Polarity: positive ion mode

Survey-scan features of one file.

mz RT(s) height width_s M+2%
524.517 1063 4.2e1 9 -
633.621 1063 3.9e1 5 -
559.504 1063 3.8e1 11 -
601.548 1063 3.7e1 14 -
719.561 1063 3.5e1 8 -
572.512 1063 3.2e1 6 -
506.480 1063 2.9e1 6 -
659.635 1063 2.8e1 3 -
509.483 1063 2.5e1 7 -
468.454 1063 2.0e1 3 -
495.481 1063 1.8e1 6 -
588.539 1063 5.4e1 7 -
631.594 1063 4.2e1 5 -
534.506 1063 4.1e1 6 -
522.504 1063 3.9e1 5 -
627.557 1063 3.3e1 4 -
649.646 1063 3.2e1 7 -
657.619 1063 3.0e1 4 -
625.649 1063 2.5e1 8 -
486.261 1063 2.5e1 5 -
595.501 1063 1.9e1 5 -
147.986 1063 1.3e1 4 -
576.557 1064 6.0e1 7 -
602.565 1064 6.0e1 15 -
577.542 1064 4.9e1 9 -
579.567 1064 4.5e1 8 -
586.523 1064 3.1e1 5 -
484.394 1064 2.6e1 6 -
705.704 1064 2.3e1 5 -
452.422 1064 1.5e1 4 -
554.566 1064 5.6e1 7 -
548.523 1064 5.2e1 10 -
575.540 1064 4.4e1 4 -
593.586 1064 4.2e1 4 -
510.503 1064 3.7e1 10 -
573.517 1064 3.5e1 8 -
539.536 1064 3.4e1 5 -
705.534 1064 2.6e1 4 -
708.708 1064 2.5e1 4 -
703.728 1064 1.9e1 5 -
473.359 1064 1.6e1 3 -
596.610 1065 6.1e1 5 -
615.568 1065 3.3e1 4 -
533.487 1065 3.2e1 5 -
677.684 1065 2.7e1 2 -
710.637 1065 2.5e1 3 -
273.175 1065 2.4e1 10 -
528.427 1065 2.3e1 5 -
612.545 1065 2.2e1 4 -
505.455 1065 2.1e1 3 -
438.396 1065 1.4e1 4 -
746.764 1065 1.4e1 4 -
513.522 1065 1.4e1 3 -
604.586 1065 6.1e1 3 -
550.534 1065 5.7e1 10 -
650.663 1065 5.5e1 6 -
595.608 1065 5.4e1 8 -
603.566 1065 4.7e1 15 -
563.540 1065 4.6e1 9 -
534.496 1065 4.2e1 4 -
587.532 1065 3.6e1 7 -
692.707 1065 3.3e1 7 -
406.338 1065 2.5e1 5 -
740.686 1065 1.6e1 5 -
366.329 1065 1.5e1 3 -
633.614 1066 5.1e1 5 -
605.577 1066 5.1e1 6 -
624.650 1066 5.0e1 9 -
593.577 1066 4.5e1 4 -
583.499 1066 2.8e1 5 -
528.549 1066 2.2e1 6 -
466.436 1066 2.0e1 10 -
553.552 1067 4.5e1 5 -
612.649 1067 1.7e1 3 -
750.528 1067 1.7e1 3 -
630.600 1067 5.5e1 6 -
658.635 1067 3.9e1 6 -
637.659 1067 3.0e1 4 -
559.494 1067 3.0e1 4 -
583.600 1067 2.6e1 2 -
538.540 1068 5.4e1 5 -
691.506 1068 1.9e1 3 -
525.855 1068 3.6e1 2 -
885.575 1068 3.2e1 5 -
417.813 1069 6.1e1 3 -
103.509 1069 5.5e1 2 -
273.893 1069 4.6e1 3 -
178.998 1069 4.4e1 4 -
109.522 1069 2.2e1 3 -
271.891 1070 5.9e1 3 -
272.890 1070 4.8e1 3 -
201.981 1070 4.6e1 3 -
139.928 1070 3.8e1 2 -
244.888 1070 3.1e1 4 -
124.961 1070 3.1e1 5 -
187.966 1070 2.7e1 13 -
391.797 1071 2.9e1 2 -
108.965 1071 2.5e1 3 -
275.888 1071 4.6e1 3 -
158.008 1071 4.1e1 4 -
